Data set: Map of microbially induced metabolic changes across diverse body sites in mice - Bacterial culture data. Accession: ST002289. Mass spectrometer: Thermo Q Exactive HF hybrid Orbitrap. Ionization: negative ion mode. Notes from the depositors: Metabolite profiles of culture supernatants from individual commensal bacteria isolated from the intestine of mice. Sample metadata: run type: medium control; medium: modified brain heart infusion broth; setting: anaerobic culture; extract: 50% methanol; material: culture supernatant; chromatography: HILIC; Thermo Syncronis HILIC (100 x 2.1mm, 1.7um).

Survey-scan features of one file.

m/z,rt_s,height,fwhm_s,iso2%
262.067,326,1.4e5,5,-
267.058,327,5.6e5,5,1
284.087,327,2.1e5,5,-
178.814,328,2.0e5,3,-
278.997,328,1.7e5,4,104
270.750,328,1.3e5,6,-
80.916,329,3.7e5,6,-
78.919,329,3.5e5,5,-
222.764,329,1.6e5,4,-
176.816,329,1.5e5,7,-
201.821,330,2.8e5,6,-
199.823,330,2.0e5,7,-
243.061,331,6.7e5,5,1
351.092,331,2.1e5,7,-
277.154,331,1.9e5,3,-
86.993,333,1.6e5,3,-
267.071,334,9.4e5,18,2
256.093,334,3.3e5,5,-
87.023,334,2.0e5,3,-
276.948,334,1.6e5,15,-
105.019,334,1.4e5,10,-
243.170,334,1.5e6,5,1
298.139,334,2.1e5,4,-
214.082,335,3.8e5,5,-
302.098,335,2.2e5,5,-
184.072,335,1.5e5,5,-
87.008,336,2.6e7,16,1
88.012,336,8.3e5,17,-
274.948,336,2.3e5,18,-
342.238,336,1.6e5,6,-
197.006,336,1.8e6,16,1
372.113,336,4.2e5,18,7
167.020,336,2.2e5,5,-
212.980,336,1.5e5,14,7
370.160,338,5.3e5,4,-
157.871,338,4.7e5,41,-
157.871,338,3.5e5,24,-
126.935,338,2.4e5,4,-
128.932,338,1.6e5,4,-
86.993,338,1.5e5,3,-
284.124,340,2.5e5,4,-
87.023,340,1.5e5,5,-
86.993,340,1.4e5,7,-
116.928,340,1.5e5,3,-
263.139,341,2.0e5,3,-
154.995,343,9.0e5,34,-
91.003,343,4.9e5,18,-
181.071,343,3.0e5,16,-
269.086,343,1.8e5,11,-
144.967,343,1.4e5,30,-
155.873,344,1.4e6,32,3
159.869,344,1.8e5,32,-
116.928,344,1.4e5,9,-
87.024,344,1.2e5,3,-
91.003,347,4.8e5,10,-
61.988,347,1.8e5,17,-
328.223,348,1.4e5,5,-
229.155,348,6.4e6,4,1
297.142,348,2.5e5,4,-
409.217,348,2.4e5,4,-
339.152,348,2.0e5,4,-
459.317,348,1.7e5,3,-
314.171,348,1.6e5,4,-
342.165,349,1.8e5,4,-
291.097,350,5.7e5,4,-
416.129,350,2.5e5,5,-
356.181,350,1.9e5,6,-
370.160,351,4.4e5,4,-
150.041,352,4.5e5,5,-
134.864,352,1.9e5,37,-
270.108,352,1.4e5,4,-
328.150,352,8.0e5,5,1
241.093,354,1.4e5,5,-
232.938,355,3.1e5,36,-
612.286,357,1.3e5,4,-
249.134,358,6.5e5,4,-
441.197,360,2.3e5,4,-
326.207,362,2.2e5,7,-
443.176,362,1.7e5,5,-
146.938,363,1.0e6,25,-
277.154,363,2.8e5,4,-
425.275,363,2.2e5,4,-
102.948,363,2.0e5,15,-
453.197,364,1.4e6,5,1
132.867,364,3.1e5,37,-
134.865,364,1.3e5,36,-
475.179,365,1.8e5,5,-
227.139,366,1.2e6,4,-
356.145,367,2.3e5,4,-
102.948,367,2.0e5,10,-
503.285,368,1.4e5,6,-
190.927,370,1.6e6,45,-
168.066,370,6.6e5,15,-
215.139,372,5.9e5,4,-
306.156,372,1.3e5,3,-
282.083,373,4.1e5,5,-
185.056,373,2.1e5,5,-
261.126,373,3.1e5,4,4
185.045,373,3.0e5,7,-
328.150,373,2.0e5,4,-
157.871,375,3.0e5,9,-
112.985,375,1.7e7,5,-
128.959,375,1.0e6,11,-
178.880,375,7.9e5,12,-
91.003,375,4.7e5,21,-
102.956,375,1.9e5,8,-
290.969,377,1.5e5,20,-
263.139,377,1.3e5,4,-
258.914,378,3.2e5,32,-
112.963,378,1.6e5,3,-
178.879,378,8.9e5,22,-
180.878,378,4.1e5,33,-
247.808,379,5.1e5,26,3
113.008,380,1.5e5,2,-
113.007,380,1.9e5,7,-
316.946,382,4.7e6,19,-
452.920,382,1.7e6,13,-
91.003,382,5.3e5,54,-
394.889,382,4.9e5,24,-
354.007,382,2.2e5,7,45
112.985,383,3.2e7,22,1
233.103,383,1.4e6,6,1
489.269,383,1.6e5,7,-
248.959,385,6.7e6,21,2
180.972,385,4.1e6,22,1
384.933,385,2.5e6,16,-
520.907,385,1.1e6,12,3
468.894,385,8.5e5,20,-
536.881,385,6.8e5,19,7
588.895,385,6.5e5,10,3
604.869,385,4.4e5,15,7
326.902,385,3.6e5,27,-
317.949,385,2.5e5,18,-
656.882,385,2.3e5,11,-
332.920,385,1.2e6,22,-
400.907,385,8.8e5,21,8
672.856,385,2.2e5,15,-
112.963,385,1.9e5,5,-
113.008,385,1.6e5,2,-
462.876,386,1.5e5,23,-
113.007,387,1.9e5,2,-
552.855,387,1.7e5,20,-
620.842,387,1.3e5,20,-
264.933,389,9.8e5,23,-
249.807,389,2.2e5,26,-
484.868,390,2.2e5,21,-
113.007,390,1.7e5,3,-
229.082,391,3.4e5,6,-
416.881,391,1.9e5,22,17
297.069,391,1.3e5,6,-
113.007,394,1.7e5,4,-
225.060,395,3.1e5,6,2
113.007,395,1.6e5,2,-
128.959,396,1.4e6,22,-
196.946,396,2.5e5,24,-
348.894,396,1.8e5,22,-
213.123,396,1.7e5,5,-
398.090,396,1.6e5,30,-
155.873,398,6.6e5,13,-
157.871,398,2.7e5,13,-
157.870,398,1.8e5,13,-
126.904,398,6.7e5,5,-
238.930,398,6.0e5,2,-
306.917,398,3.8e5,2,-
57.975,398,3.3e5,23,-
240.927,398,1.8e5,2,-
322.891,398,1.5e5,2,-
254.904,398,1.4e5,2,-
180.899,399,2.4e5,19,-
207.836,400,2.4e5,8,-
205.839,400,2.4e5,8,-
261.123,400,1.4e5,5,-
195.810,400,4.5e6,6,-
193.815,400,2.7e5,7,-
92.928,401,1.7e7,11,-
94.925,401,1.2e7,12,-
197.807,401,5.8e6,6,46
96.922,401,1.9e6,12,-
150.886,401,1.6e6,10,-
268.799,401,1.5e6,10,-
152.883,401,1.5e6,10,-
108.901,401,1.2e6,10,-
270.797,401,1.0e6,10,-
266.802,401,9.5e5,10,-
210.841,401,9.0e5,10,-
110.898,401,8.3e5,10,-
284.773,401,7.1e5,10,-
208.844,401,6.5e5,10,-
201.801,401,6.0e5,6,-
212.838,401,4.4e5,10,-
326.758,401,4.4e5,9,-
282.776,401,4.2e5,10,-
328.755,401,3.3e5,10,-
272.794,401,2.8e5,10,-
342.732,401,2.7e5,9,-
168.857,401,2.4e5,8,-
226.815,401,2.3e5,9,-
324.761,401,2.1e5,10,-
344.729,401,2.1e5,9,-
224.818,401,2.0e5,9,-
